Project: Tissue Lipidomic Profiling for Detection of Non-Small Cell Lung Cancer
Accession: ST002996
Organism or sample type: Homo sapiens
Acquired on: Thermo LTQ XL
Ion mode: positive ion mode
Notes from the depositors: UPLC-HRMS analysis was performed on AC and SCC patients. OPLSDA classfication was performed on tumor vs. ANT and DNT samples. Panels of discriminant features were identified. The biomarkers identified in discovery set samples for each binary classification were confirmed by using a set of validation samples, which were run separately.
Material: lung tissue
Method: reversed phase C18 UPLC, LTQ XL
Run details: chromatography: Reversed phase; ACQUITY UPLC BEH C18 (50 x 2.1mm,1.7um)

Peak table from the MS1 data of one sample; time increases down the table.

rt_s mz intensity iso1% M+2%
552 734.961 6.8e4 86 -
552 735.175 6.1e4 - -
552 735.201 6.0e4 127 -
552 734.993 5.0e4 88 -
552 734.203 4.7e4 - -
552 1469.259 4.5e4 - -
552 734.146 4.3e4 - -
552 735.122 4.2e4 - -
552 737.043 4.1e4 - -
552 735.846 3.8e4 - -
552 734.192 3.7e4 - -
552 735.106 3.5e4 - -
552 735.639 2.2e5 25 -
552 166.131 1.6e5 - -
552 197.162 1.3e5 - -
552 734.845 9.2e4 49 -
552 1487.119 9.0e4 41 -
552 734.289 8.6e4 117 -
552 735.013 6.7e4 67 -
552 734.945 5.6e4 116 -
552 735.144 5.0e4 54 67
552 735.193 4.2e4 - -
552 734.152 3.9e4 - -
552 163.462 2.9e4 - -
552 252.068 2.8e4 - -
552 800.607 2.3e4 - -
552 629.518 1.9e4 - -
553 183.645 2.0e5 15 -
553 1469.061 9.1e4 - -
553 734.896 6.8e4 107 -
553 796.339 6.1e4 - -
553 736.888 5.9e4 40 -
553 736.477 4.7e4 - -
553 735.154 4.6e4 60 -
553 735.862 4.2e4 - -
553 1468.341 3.8e4 - -
553 737.178 3.6e4 - -
553 102.091 3.2e4 - -
554 734.424 1.4e5 - -
554 199.087 7.9e4 - -
554 734.912 7.5e4 81 -
554 734.878 7.3e4 65 -
554 734.275 6.8e4 112 -
554 752.558 6.8e4 - -
554 734.264 6.1e4 126 -
554 734.122 5.1e4 - -
554 762.533 5.0e4 - -
554 1468.260 4.5e4 - -
554 735.219 4.3e4 137 -
554 740.387 4.1e4 - -
554 736.907 3.0e4 - -
555 734.382 1.2e5 133 -
555 734.284 8.7e4 65 -
555 734.350 8.3e4 138 -
555 734.867 8.0e4 58 -
555 734.331 7.8e4 125 -
555 734.903 6.9e4 88 -
555 735.022 5.7e4 97 -
555 735.283 4.8e4 - -
555 735.005 4.7e4 97 -
555 735.326 4.6e4 - -
555 735.183 4.1e4 - -
555 733.704 2.5e4 - -
556 734.373 8.5e4 187 -
556 734.804 7.0e4 38 -
556 1494.222 6.6e4 99 -
556 736.494 5.4e4 - -
556 735.264 5.0e4 - -
556 1142.260 2.6e4 - -
556 278.935 2.1e4 - -
557 734.674 2.3e5 37 -
557 734.454 2.1e5 50 -
557 734.692 2.0e5 - -
557 760.483 1.2e5 - -
557 634.539 3.9e4 - -
557 733.609 3.3e4 - -
557 197.078 2.8e4 - -
558 734.427 8.7e4 - -
558 1434.088 7.4e4 96 -
558 429.562 5.3e4 - -
558 1494.255 4.3e4 - -
558 753.561 4.0e4 - -
558 1492.197 3.0e4 - -
558 315.599 2.5e4 - -
558 199.077 1.9e4 - -
559 734.433 8.5e4 - -
559 186.854 7.9e4 - -
559 1465.169 5.3e4 - -
559 564.534 4.8e4 - -
559 765.596 1.9e4 - -
559 760.512 2.2e5 53 14
559 197.158 1.3e5 - -
559 166.242 1.1e5 - -
559 1461.106 9.9e4 45 -
559 776.542 6.1e4 - -
559 760.346 5.9e4 - -
559 760.290 3.6e4 - -
559 186.983 3.1e4 - -
559 745.593 2.2e4 - -
560 760.689 1.3e5 - -
560 1495.064 8.9e4 - -
560 618.568 4.3e4 - -
561 764.595 1.5e5 - -
561 760.715 1.1e5 46 -
561 760.439 1.0e5 74 -
561 760.880 5.6e4 - -
561 1499.162 5.5e4 - -
561 760.296 4.4e4 - -
561 763.028 4.2e4 - -
561 618.578 4.0e4 - -
561 761.184 3.2e4 - -
561 762.375 2.8e4 107 -
562 760.847 6.4e4 88 -
562 199.082 5.8e4 - -
562 169.132 5.7e4 - -
562 760.864 5.2e4 70 -
562 1491.178 5.0e4 97 66
562 190.274 4.8e4 - -
562 761.449 4.8e4 - -
562 760.933 4.7e4 131 -
562 760.968 4.4e4 - -
562 761.013 3.9e4 142 -
562 315.604 3.4e4 - -
562 199.078 3.4e4 - -
562 241.633 3.1e4 - -
562 754.533 2.9e4 - -
562 197.081 2.5e4 - -
562 279.093 2.3e4 - -
562 190.920 2.3e4 - -
563 190.149 1.6e5 13 -
563 197.165 1.1e5 - -
563 762.569 9.4e4 - -
563 273.487 9.3e4 - -
563 760.802 8.1e4 - -
563 190.399 6.9e4 - -
563 760.314 6.8e4 105 -
563 761.708 5.7e4 - -
563 761.420 4.9e4 - -
563 760.282 4.0e4 77 -
563 241.630 3.4e4 - -
563 730.540 3.3e4 - -
563 759.584 3.2e4 - -
564 811.579 1.1e5 - -
564 761.509 1.0e5 - -
564 762.621 9.2e4 - -
564 760.357 7.4e4 218 -
564 761.696 7.1e4 - -
564 760.376 6.4e4 111 -
564 199.095 4.0e4 - -
564 761.062 3.5e4 123 -
564 761.142 2.7e4 - -
564 766.714 2.7e4 - -
564 761.007 2.3e4 - -
564 763.127 2.0e4 - -
565 760.485 1.4e5 48 -
565 733.617 8.9e4 - -
565 760.891 6.0e4 66 -
565 796.354 5.2e4 - -
565 760.297 4.5e4 70 -
565 174.467 1.1e5 - -
565 760.458 8.8e4 76 -
565 760.853 5.6e4 100 -
565 760.336 5.2e4 121 -
565 760.331 4.7e4 136 -
565 760.987 4.4e4 - -
565 196.251 4.1e4 - -
565 761.131 3.6e4 193 -
565 760.956 3.5e4 90 -
565 760.175 2.8e4 - -
566 761.637 1.5e5 - -
566 760.709 1.2e5 - -
566 174.579 1.2e5 - -
566 810.529 1.1e5 - -
566 760.728 8.1e4 - -
566 810.474 6.4e4 - -
566 761.459 5.5e4 - -
566 796.344 5.5e4 - -
566 810.486 5.4e4 - -
566 810.736 4.9e4 - -
566 810.458 4.0e4 - -
566 760.979 3.4e4 - -
566 760.943 3.2e4 - -
566 186.976 2.2e4 - -
567 760.750 9.5e4 - -
567 760.429 8.3e4 - -
567 706.574 6.9e4 - -
567 810.717 5.5e4 - -
567 810.429 4.3e4 114 -
567 202.903 4.0e4 - -
567 241.637 2.7e4 - -
568 761.628 2.2e5 29 -
568 760.684 1.4e5 46 -
568 734.498 8.0e4 - -
568 202.653 7.8e4 - -
568 760.912 2.7e4 94 -
568 171.688 2.4e4 - -
568 196.383 2.4e4 - -
568 195.122 2.0e4 - -
569 197.153 1.2e5 - -
569 760.384 6.8e4 - -
